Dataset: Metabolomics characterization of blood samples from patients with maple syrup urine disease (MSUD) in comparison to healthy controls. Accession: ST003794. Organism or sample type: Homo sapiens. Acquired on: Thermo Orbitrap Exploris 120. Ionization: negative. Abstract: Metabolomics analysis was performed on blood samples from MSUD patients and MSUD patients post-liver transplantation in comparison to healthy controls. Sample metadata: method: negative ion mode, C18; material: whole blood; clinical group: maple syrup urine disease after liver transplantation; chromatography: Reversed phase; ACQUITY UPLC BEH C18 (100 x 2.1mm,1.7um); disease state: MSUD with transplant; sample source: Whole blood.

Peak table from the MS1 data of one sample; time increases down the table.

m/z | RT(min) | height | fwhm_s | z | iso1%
283.2746 | 3.18 | 5.3e4 | 2 | - | -
311.9815 | 3.18 | 4.9e4 | 6 | - | -
171.0663 | 3.18 | 4.5e4 | 7 | - | -
201.0768 | 3.18 | 4.3e4 | 6 | - | -
309.1345 | 3.18 | 4.1e4 | 2 | - | -
220.9602 | 3.19 | 6.5e4 | 11 | - | -
89.2854 | 3.19 | 6.0e4 | 8 | - | -
99.9257 | 3.19 | 4.9e4 | 4 | - | -
327.1910 | 3.19 | 4.2e4 | 2 | - | -
677.5363 | 3.19 | 4.6e5 | 12 | - | -
133.9917 | 3.19 | 2.2e5 | 43 | - | -
825.5845 | 3.19 | 1.7e5 | 9 | - | -
884.5637 | 3.19 | 1.5e5 | 12 | - | -
570.3827 | 3.19 | 1.0e5 | 5 | - | -
830.5552 | 3.19 | 8.3e4 | 5 | - | -
165.0408 | 3.19 | 8.2e4 | 16 | - | -
559.4734 | 3.19 | 7.9e4 | 8 | 1 | 44
475.3599 | 3.19 | 7.4e4 | 8 | - | -
785.4955 | 3.19 | 6.9e4 | 3 | - | -
545.3827 | 3.19 | 6.5e4 | 9 | - | -
728.4869 | 3.19 | 4.9e4 | 4 | - | -
488.3795 | 3.20 | 1.1e5 | 10 | - | -
754.5719 | 3.20 | 1.1e5 | 8 | - | -
490.3790 | 3.20 | 1.1e5 | 11 | - | -
914.5526 | 3.20 | 1.1e5 | 10 | 1 | 53
411.3481 | 3.20 | 6.9e4 | 17 | - | -
529.2798 | 3.20 | 6.8e4 | 2 | - | -
889.5093 | 3.20 | 6.2e4 | 12 | - | -
739.5512 | 3.20 | 5.0e4 | 5 | - | -
721.5433 | 3.20 | 4.6e4 | 4 | - | -
799.5607 | 3.20 | 4.3e4 | 4 | - | -
898.5792 | 3.20 | 5.3e5 | 11 | - | -
571.3786 | 3.20 | 1.5e5 | 6 | - | -
820.5875 | 3.20 | 1.1e5 | 7 | - | -
790.5394 | 3.20 | 9.1e4 | 5 | - | -
529.4627 | 3.21 | 5.1e4 | 3 | - | -
131.9476 | 3.21 | 4.4e4 | 7 | - | -
819.5503 | 3.21 | 6.3e5 | 11 | 1 | 49
489.3756 | 3.21 | 3.2e5 | 12 | - | -
870.6786 | 3.21 | 3.2e5 | 23 | - | -
824.5812 | 3.21 | 3.1e5 | 9 | - | -
651.5208 | 3.21 | 1.6e5 | 13 | 1 | 50
784.4931 | 3.21 | 1.1e5 | 5 | - | -
582.5104 | 3.21 | 9.3e4 | 7 | - | -
781.5224 | 3.21 | 9.3e4 | 3 | - | -
783.5377 | 3.21 | 9.1e4 | 4 | - | -
165.0194 | 3.21 | 8.4e4 | 13 | - | -
756.5420 | 3.21 | 7.9e4 | 11 | - | -
736.4924 | 3.21 | 5.4e4 | 6 | - | -
688.4924 | 3.22 | 3.8e5 | 11 | 1 | 44
899.5827 | 3.22 | 2.8e5 | 12 | - | -
790.6151 | 3.22 | 2.2e5 | 16 | - | -
780.5903 | 3.22 | 1.1e5 | 15 | 1 | 63
849.6313 | 3.22 | 7.9e4 | 13 | 1 | 67
934.7282 | 3.22 | 7.5e4 | 25 | - | -
174.9547 | 3.22 | 6.7e4 | 8 | - | -
680.5110 | 3.22 | 6.6e4 | 5 | - | -
826.5873 | 3.22 | 5.9e4 | 6 | - | -
544.3864 | 3.22 | 4.8e4 | 5 | - | -
776.5993 | 3.22 | 4.5e4 | 11 | - | -
162.0296 | 3.22 | 4.3e4 | 3 | - | -
463.3282 | 3.22 | 6.2e5 | 73 | - | -
819.6384 | 3.22 | 2.6e5 | 35 | - | -
747.5183 | 3.22 | 1.5e5 | 10 | - | -
891.6788 | 3.22 | 1.5e5 | 24 | - | -
809.5536 | 3.22 | 9.3e4 | 12 | - | -
82.2808 | 3.22 | 5.1e4 | 10 | - | -
901.5523 | 3.22 | 4.8e4 | 7 | - | -
199.1339 | 3.22 | 4.6e4 | 11 | - | -
672.5572 | 3.22 | 4.6e4 | 4 | - | -
507.3517 | 3.23 | 6.1e4 | 8 | - | -
768.5546 | 3.23 | 1.5e5 | 15 | - | -
68.9957 | 3.23 | 5.2e4 | 18 | - | -
428.8737 | 3.23 | 4.3e4 | 3 | - | -
900.5368 | 3.23 | 4.2e4 | 6 | - | -
678.5396 | 3.23 | 2.0e5 | 12 | - | -
855.6591 | 3.23 | 1.1e5 | 19 | - | -
439.3793 | 3.23 | 1.0e5 | 6 | - | -
474.3626 | 3.23 | 7.0e4 | 5 | - | -
763.5112 | 3.23 | 6.2e4 | 10 | - | -
881.5182 | 3.23 | 4.6e4 | 3 | - | -
791.5428 | 3.23 | 4.5e4 | 5 | - | -
821.6422 | 3.24 | 9.4e4 | 5 | - | -
663.5207 | 3.24 | 7.4e4 | 10 | - | -
829.6438 | 3.24 | 5.4e4 | 15 | - | -
810.5660 | 3.24 | 5.3e4 | 5 | - | -
159.0278 | 3.24 | 4.5e4 | 4 | - | -
406.3080 | 3.24 | 5.4e5 | 79 | 1 | 14
760.5134 | 3.24 | 4.6e5 | 10 | - | -
782.5346 | 3.24 | 1.7e5 | 12 | - | -
808.5501 | 3.24 | 1.4e5 | 8 | - | -
283.2743 | 3.24 | 5.7e4 | 1 | - | -
933.7258 | 3.25 | 9.7e4 | 20 | - | -
893.6804 | 3.25 | 5.0e4 | 14 | - | -
856.6343 | 3.25 | 4.8e4 | 9 | - | -
707.6391 | 3.25 | 4.8e4 | 7 | - | -
145.0506 | 3.25 | 4.3e4 | 8 | - | -
156.9909 | 3.25 | 5.2e5 | 14 | - | -
680.5556 | 3.25 | 9.3e4 | 8 | - | -
775.5967 | 3.25 | 8.3e4 | 15 | - | -
